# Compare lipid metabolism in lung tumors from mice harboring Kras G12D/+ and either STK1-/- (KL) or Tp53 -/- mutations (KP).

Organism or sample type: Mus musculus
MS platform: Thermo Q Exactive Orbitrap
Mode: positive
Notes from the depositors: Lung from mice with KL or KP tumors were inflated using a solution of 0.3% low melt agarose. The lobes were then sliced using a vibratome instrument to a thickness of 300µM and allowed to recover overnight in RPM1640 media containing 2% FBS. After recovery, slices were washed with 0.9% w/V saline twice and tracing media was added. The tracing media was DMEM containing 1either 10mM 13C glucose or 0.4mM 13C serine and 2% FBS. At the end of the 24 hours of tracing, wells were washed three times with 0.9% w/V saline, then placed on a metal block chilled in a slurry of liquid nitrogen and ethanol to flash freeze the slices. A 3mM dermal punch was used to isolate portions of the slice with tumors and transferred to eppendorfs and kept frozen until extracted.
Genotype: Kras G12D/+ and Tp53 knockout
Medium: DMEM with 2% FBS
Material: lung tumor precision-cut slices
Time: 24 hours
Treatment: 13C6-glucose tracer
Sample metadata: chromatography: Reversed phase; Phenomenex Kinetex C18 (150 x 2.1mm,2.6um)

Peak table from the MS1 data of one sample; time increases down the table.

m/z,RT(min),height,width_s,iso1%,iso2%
584.488,10.88,1.0e6,5,47,-
725.559,10.88,8.2e5,5,-,-
1632.058,10.88,7.5e5,5,149,51
844.614,10.88,6.7e5,6,52,-
882.568,10.88,6.2e5,4,-,-
775.517,10.88,6.2e5,5,-,-
864.559,10.89,3.6e6,9,-,-
768.517,10.89,2.2e6,5,41,-
862.625,10.89,1.6e6,6,58,-
1244.785,10.89,1.5e6,6,68,29
792.537,10.89,6.3e5,9,-,-
785.544,10.90,3.4e6,5,49,19
761.543,10.90,2.0e6,6,51,-
916.600,10.90,1.7e6,6,53,-
763.521,10.90,8.7e5,12,-,-
613.481,10.90,7.5e5,6,-,-
1209.746,10.91,1.0e6,6,-,-
911.605,10.91,1.0e6,6,-,-
744.517,10.92,1.5e6,5,-,-
908.534,10.92,7.2e5,7,-,-
566.418,10.93,3.9e6,5,28,8
796.549,10.93,1.1e6,5,51,-
693.516,10.93,8.3e5,12,-,-
892.600,10.94,5.9e6,4,44,-
612.592,10.94,4.7e6,23,44,10
1249.739,10.94,2.1e6,5,72,34
637.490,10.94,1.3e6,6,36,-
1024.677,10.94,1.0e6,5,75,-
787.522,10.94,1.0e6,9,38,-
1251.837,10.94,7.8e5,5,52,40
1210.749,10.94,6.7e5,6,-,-
1245.819,10.94,6.6e5,7,56,-
634.480,10.94,6.2e6,6,34,11
838.559,10.94,2.6e6,5,48,13
563.503,10.94,1.8e6,7,-,-
865.562,10.94,1.6e6,9,-,-
639.497,10.94,7.2e5,6,32,-
821.532,10.95,9.9e5,5,-,-
714.505,10.95,9.2e5,7,-,-
757.575,10.97,3.3e6,5,41,12
749.532,10.97,7.6e5,5,-,-
819.515,10.97,6.2e5,5,56,-
814.559,10.98,5.3e6,5,49,13
797.532,10.98,2.3e6,6,59,-
705.553,10.98,1.1e6,5,38,-
713.511,10.98,8.8e5,5,-,-
796.578,10.99,3.4e6,5,41,-
820.579,10.99,2.2e6,5,37,-
779.553,10.99,1.5e6,4,-,-
803.553,10.99,9.4e5,4,44,-
676.528,10.99,9.1e5,4,44,-
894.612,10.99,8.1e5,8,60,-
817.569,10.99,7.6e5,5,-,-
990.957,10.99,6.5e5,4,69,-
834.528,11.00,2.3e6,9,-,-
811.559,11.00,1.7e6,5,47,-
690.506,11.00,1.5e6,11,46,-
794.532,11.00,9.0e5,5,52,-
810.528,11.01,4.6e6,14,53,-
637.518,11.01,2.2e6,5,43,-
914.574,11.01,2.2e6,6,58,-
838.541,11.01,1.4e6,4,-,-
897.549,11.01,1.2e6,4,-,-
674.592,11.01,1.0e6,20,-,-
835.579,11.01,9.0e5,5,62,-
795.589,11.01,7.3e5,7,-,-
605.549,11.01,6.7e5,7,-,-
1019.951,11.01,6.5e5,28,93,-
701.583,11.01,3.5e6,5,50,73
886.580,11.01,1.9e6,6,52,-
802.520,11.01,1.7e6,5,-,-
730.528,11.01,1.1e6,6,-,-
770.533,11.01,6.4e5,5,-,-
705.597,11.02,1.7e6,5,21,30
837.642,11.02,1.3e6,6,50,-
787.559,11.02,1.3e6,5,57,42
931.599,11.02,8.3e5,6,54,-
891.535,11.02,7.8e5,5,59,-
886.610,11.02,6.8e5,5,-,-
697.570,11.03,5.0e6,5,68,88
873.548,11.03,3.8e6,5,55,18
755.532,11.03,3.1e6,7,46,-
700.488,11.03,1.9e6,5,45,-
854.646,11.03,7.5e5,5,-,-
703.497,11.03,7.2e5,4,-,-
731.532,11.04,6.6e6,9,39,14
890.575,11.04,5.7e6,5,49,20
616.529,11.04,2.0e6,6,49,-
866.575,11.04,1.7e6,5,52,-
849.548,11.04,1.5e6,5,52,-
893.585,11.04,1.2e6,5,48,-
918.615,11.04,6.4e5,5,-,-
589.519,11.05,4.1e6,9,42,-
867.536,11.05,1.2e6,4,43,-
592.528,11.05,1.1e6,10,37,-
696.475,11.06,2.4e6,5,48,-
1081.699,11.06,2.2e6,5,59,-
821.553,11.06,1.6e6,4,52,-
561.524,11.06,1.1e6,5,42,-
862.580,11.06,1.1e6,4,60,-
